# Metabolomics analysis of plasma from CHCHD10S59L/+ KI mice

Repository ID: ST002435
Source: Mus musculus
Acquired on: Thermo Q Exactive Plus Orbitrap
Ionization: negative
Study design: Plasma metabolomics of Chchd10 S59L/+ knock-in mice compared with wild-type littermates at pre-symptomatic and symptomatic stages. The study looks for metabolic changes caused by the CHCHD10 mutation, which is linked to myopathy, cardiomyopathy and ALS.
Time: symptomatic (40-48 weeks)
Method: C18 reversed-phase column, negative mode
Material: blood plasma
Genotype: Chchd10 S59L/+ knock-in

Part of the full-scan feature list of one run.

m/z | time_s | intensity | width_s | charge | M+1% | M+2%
429.302 | 775 | 3.3e5 | 3 | 1 | 31 | -
146.960 | 775 | 5.3e5 | 9 | - | - | -
271.228 | 775 | 8.5e5 | 3 | 1 | 20 | -
556.326 | 776 | 6.9e5 | 5 | 1 | 30 | -
269.213 | 776 | 9.2e5 | 3 | 1 | 18 | -
378.242 | 776 | 4.2e5 | 10 | 1 | 22 | -
345.244 | 776 | 4.0e5 | 3 | 1 | 28 | -
654.304 | 776 | 3.2e5 | 6 | 1 | 34 | -
337.200 | 776 | 2.5e5 | 2 | - | - | -
321.244 | 776 | 9.2e5 | 3 | 1 | 20 | -
332.115 | 776 | 2.6e5 | 8 | - | - | -
176.960 | 776 | 1.9e5 | 109 | - | - | -
117.918 | 777 | 1.2e6 | 2 | - | - | -
299.919 | 777 | 1.8e5 | 54 | - | - | -
399.276 | 778 | 4.6e5 | 4 | 1 | 24 | -
563.319 | 778 | 4.0e5 | 7 | 1 | 22 | -
483.381 | 778 | 3.5e5 | 4 | 1 | 35 | -
630.304 | 778 | 2.5e5 | 7 | 1 | 43 | -
385.260 | 779 | 3.1e5 | 4 | 1 | 26 | -
321.148 | 779 | 6.4e5 | 13 | - | - | -
100.925 | 779 | 3.3e5 | 96 | - | - | -
279.164 | 780 | 2.9e5 | 27 | - | - | -
317.952 | 781 | 1.9e5 | 76 | - | - | -
588.899 | 781 | 3.6e5 | 67 | - | - | -
355.207 | 781 | 2.0e5 | 21 | - | - | -
117.918 | 782 | 1.1e6 | 4 | - | - | -
421.188 | 782 | 1.0e6 | 25 | - | - | -
114.933 | 782 | 7.0e5 | 14 | - | - | -
582.882 | 782 | 5.3e5 | 76 | 1 | 11 | -
355.196 | 782 | 4.3e5 | 14 | - | - | -
489.176 | 782 | 3.2e5 | 22 | - | - | -
343.228 | 782 | 2.5e5 | 3 | 1 | 21 | -
146.960 | 783 | 6.3e5 | 19 | - | - | -
317.213 | 783 | 2.2e5 | 3 | - | - | -
742.279 | 783 | 3.2e5 | 6 | 1 | 33 | -
325.200 | 783 | 2.0e5 | 3 | - | - | -
257.212 | 784 | 1.2e6 | 3 | 1 | 15 | -
674.291 | 784 | 7.2e5 | 8 | - | - | -
184.915 | 784 | 3.7e5 | 66 | - | - | -
528.287 | 784 | 1.8e5 | 7 | - | - | -
284.224 | 784 | 4.0e5 | 3 | 1 | 18 | -
491.266 | 784 | 4.4e5 | 3 | 1 | 44 | -
445.260 | 784 | 2.9e5 | 3 | 1 | 30 | -
478.294 | 784 | 2.3e5 | 6 | 1 | 29 | -
540.322 | 784 | 4.9e5 | 7 | - | - | -
675.295 | 784 | 2.4e5 | 6 | - | - | -
422.192 | 784 | 2.2e5 | 25 | - | - | -
403.208 | 785 | 2.4e5 | 3 | - | - | -
335.221 | 785 | 6.7e5 | 3 | 1 | 23 | -
115.907 | 785 | 2.4e5 | 3 | - | - | -
345.244 | 785 | 2.0e5 | 3 | - | - | -
656.886 | 786 | 1.9e5 | 47 | - | - | -
321.244 | 786 | 1.8e5 | 3 | 1 | 34 | -
297.244 | 786 | 9.8e5 | 6 | 1 | 23 | -
114.933 | 787 | 6.9e5 | 4 | - | - | -
421.281 | 787 | 1.8e5 | 3 | - | - | -
271.228 | 787 | 3.6e5 | 6 | 1 | 21 | -
145.923 | 787 | 2.7e5 | 41 | - | - | -
768.294 | 788 | 2.6e5 | 6 | - | - | -
367.247 | 788 | 2.5e5 | 6 | - | - | -
656.319 | 788 | 2.8e5 | 7 | - | - | -
561.271 | 788 | 2.4e5 | 3 | 1 | 34 | -
701.310 | 788 | 2.3e5 | 5 | - | - | -
680.319 | 789 | 2.1e5 | 5 | 1 | 51 | -
421.258 | 789 | 4.0e5 | 3 | 1 | 30 | -
362.942 | 789 | 2.7e5 | 83 | - | - | -
337.200 | 790 | 3.3e5 | 3 | - | - | -
260.902 | 790 | 1.8e5 | 30 | - | - | -
700.307 | 790 | 6.4e5 | 6 | - | - | -
146.997 | 790 | 2.2e5 | 17 | - | - | -
100.932 | 791 | 2.1e5 | 4 | - | - | -
283.228 | 791 | 1.8e5 | 5 | - | - | -
527.319 | 792 | 3.7e5 | 7 | - | - | -
524.279 | 792 | 7.8e5 | 3 | 1 | 33 | -
114.933 | 792 | 6.8e5 | 4 | - | - | -
114.989 | 792 | 1.9e5 | 12 | - | - | -
501.283 | 792 | 2.2e5 | 4 | 1 | 19 | -
476.279 | 793 | 7.7e5 | 4 | - | - | -
193.090 | 793 | 2.5e5 | 11 | - | - | -
445.260 | 793 | 1.9e5 | 4 | - | - | -
500.279 | 793 | 6.2e5 | 3 | - | - | -
333.221 | 793 | 5.7e5 | 8 | 1 | 26 | -
594.303 | 793 | 3.0e5 | 7 | - | - | -
477.282 | 793 | 1.9e5 | 3 | - | - | -
453.302 | 793 | 1.9e5 | 3 | 1 | 37 | -
413.291 | 794 | 4.8e5 | 4 | 1 | 31 | -
457.333 | 794 | 9.5e5 | 2 | 1 | 31 | -
407.281 | 794 | 7.2e5 | 3 | 1 | 24 | -
249.150 | 794 | 2.1e5 | 5 | 1 | 22 | -
342.171 | 794 | 1.2e6 | 3 | 1 | 20 | -
295.228 | 794 | 5.6e5 | 3 | - | - | -
443.350 | 794 | 4.2e5 | 4 | 1 | 31 | -
243.197 | 794 | 4.2e5 | 15 | - | - | -
650.869 | 794 | 2.8e5 | 67 | - | - | -
273.187 | 794 | 2.1e5 | 2 | - | - | -
198.931 | 795 | 3.7e5 | 49 | - | - | -
525.320 | 795 | 2.1e5 | 3 | - | - | -
132.941 | 795 | 2.8e5 | 40 | - | - | -
498.290 | 795 | 2.7e5 | 7 | 1 | 34 | -
698.390 | 795 | 2.1e5 | 3 | 1 | 35 | -
399.222 | 795 | 1.8e5 | 12 | - | - | -
128.949 | 795 | 4.4e5 | 44 | - | - | -
347.260 | 795 | 2.8e5 | 3 | 1 | 24 | -
100.925 | 796 | 4.1e5 | 37 | - | - | -
131.943 | 796 | 1.0e6 | 79 | - | - | -
712.406 | 796 | 3.9e5 | 3 | 1 | 39 | -
465.214 | 796 | 4.6e5 | 17 | - | - | -
186.113 | 797 | 8.5e5 | 3 | 1 | 12 | -
118.926 | 797 | 4.2e5 | 28 | - | - | -
444.973 | 797 | 1.8e5 | 6 | - | - | -
748.307 | 797 | 4.1e5 | 4 | 1 | 40 | -
680.319 | 797 | 1.1e6 | 6 | 1 | 37 | 11
724.307 | 797 | 4.9e5 | 7 | - | - | -
351.203 | 797 | 4.8e5 | 3 | 1 | 18 | -
117.918 | 798 | 1.2e6 | 1 | - | - | -
552.310 | 798 | 1.7e5 | 4 | - | - | -
145.050 | 798 | 6.2e5 | 5 | 1 | 11 | -
657.323 | 798 | 4.8e5 | 7 | - | - | -
792.294 | 798 | 1.8e5 | 5 | - | - | -
313.112 | 799 | 2.1e5 | 3 | - | - | -
325.170 | 799 | 1.8e5 | 10 | - | - | -
503.340 | 799 | 1.7e5 | 3 | 1 | 35 | -
578.303 | 799 | 1.9e5 | 6 | - | - | -
528.309 | 799 | 2.1e5 | 6 | - | - | -
725.310 | 799 | 1.9e5 | 5 | - | - | -
535.386 | 799 | 1.9e5 | 6 | - | - | -
768.294 | 799 | 9.1e5 | 12 | - | - | -
398.230 | 799 | 8.2e5 | 24 | - | - | -
650.278 | 799 | 6.3e5 | 9 | - | - | -
762.278 | 799 | 4.4e5 | 8 | - | - | -
836.282 | 799 | 3.3e5 | 13 | 1 | 40 | -
602.303 | 799 | 2.0e5 | 4 | - | - | -
333.229 | 799 | 1.9e5 | 8 | - | - | -
117.918 | 800 | 1.1e6 | 2 | - | - | -
554.303 | 800 | 1.0e6 | 8 | 1 | 30 | 36
636.262 | 800 | 6.6e5 | 8 | 1 | 40 | -
209.085 | 800 | 3.4e5 | 10 | 1 | 15 | -
830.265 | 800 | 2.7e5 | 7 | - | - | -
695.294 | 800 | 2.6e5 | 8 | 1 | 26 | -
622.291 | 800 | 2.3e5 | 11 | - | - | -
704.250 | 800 | 2.0e5 | 4 | - | - | -
437.291 | 801 | 5.0e5 | 3 | 1 | 33 | -
415.271 | 801 | 3.9e5 | 3 | 1 | 29 | -
519.252 | 801 | 2.5e5 | 3 | - | - | -
694.290 | 801 | 7.1e5 | 8 | - | - | -
505.313 | 801 | 3.9e5 | 6 | - | - | -
117.918 | 801 | 1.0e6 | 1 | - | - | -
487.292 | 801 | 5.7e5 | 3 | 1 | 27 | -
256.156 | 801 | 4.6e5 | 9 | - | - | -
535.292 | 801 | 3.5e5 | 3 | 1 | 32 | -
651.280 | 801 | 2.9e5 | 5 | - | - | -
511.292 | 802 | 3.8e5 | 3 | - | - | -
224.129 | 802 | 4.0e5 | 9 | - | - | -
117.918 | 802 | 9.2e5 | 1 | - | - | -
340.156 | 802 | 1.8e5 | 3 | - | - | -
670.290 | 803 | 2.7e5 | 6 | 1 | 23 | -
387.157 | 803 | 5.6e5 | 3 | 1 | 27 | -
769.298 | 803 | 3.1e5 | 9 | - | - | -
626.277 | 803 | 1.7e5 | 5 | - | - | -
542.338 | 803 | 9.4e5 | 7 | 1 | 18 | -
173.925 | 804 | 5.0e5 | 21 | - | - | -
369.244 | 805 | 3.3e5 | 2 | 1 | 22 | -
480.310 | 805 | 2.8e5 | 7 | - | - | -
114.989 | 805 | 1.8e5 | 10 | - | - | -
612.262 | 805 | 2.1e5 | 5 | - | - | -
463.293 | 806 | 3.3e5 | 4 | 1 | 25 | -
738.421 | 806 | 3.2e5 | 5 | 1 | 39 | -
545.276 | 806 | 6.3e5 | 3 | 1 | 35 | -
327.255 | 806 | 7.3e5 | 3 | 1 | 26 | -
339.216 | 806 | 7.2e5 | 3 | 1 | 17 | -
383.292 | 806 | 1.7e5 | 3 | - | - | -
552.332 | 807 | 8.8e5 | 7 | 1 | 35 | -
423.276 | 807 | 3.0e5 | 3 | - | - | -
367.190 | 807 | 2.1e5 | 2 | 1 | 29 | -
498.291 | 807 | 3.3e5 | 6 | 1 | 31 | -
520.266 | 807 | 2.2e5 | 3 | - | - | -
421.297 | 807 | 6.3e5 | 3 | 1 | 24 | -
145.923 | 807 | 2.8e5 | 15 | - | - | -
497.274 | 807 | 2.0e5 | 4 | - | - | -
295.228 | 807 | 1.7e5 | 3 | - | - | -
590.348 | 808 | 3.7e5 | 5 | - | - | -
102.956 | 809 | 4.4e5 | 9 | - | - | -
413.291 | 809 | 1.9e5 | 4 | 1 | 33 | -
508.877 | 809 | 1.8e5 | 9 | - | - | -
582.881 | 809 | 3.7e5 | 6 | - | - | -
279.128 | 809 | 1.8e5 | 8 | - | - | -
118.926 | 810 | 4.3e5 | 13 | - | - | -
529.305 | 810 | 2.6e5 | 20 | - | - | -
372.902 | 810 | 2.2e5 | 9 | - | - | -
184.915 | 810 | 3.1e5 | 10 | - | - | -
650.869 | 810 | 1.8e5 | 5 | - | - | -
446.906 | 811 | 7.2e5 | 7 | - | - | -
485.280 | 811 | 7.1e5 | 20 | - | - | -
440.889 | 811 | 2.5e5 | 6 | - | - | -
384.936 | 811 | 1.1e6 | 8 | - | - | -
514.894 | 811 | 4.7e5 | 8 | 1 | 13 | -
297.244 | 811 | 3.6e5 | 4 | - | - | -
396.891 | 811 | 2.8e5 | 7 | - | - | -
328.904 | 811 | 2.6e5 | 11 | - | - | -
299.260 | 811 | 2.6e5 | 3 | 1 | 22 | -
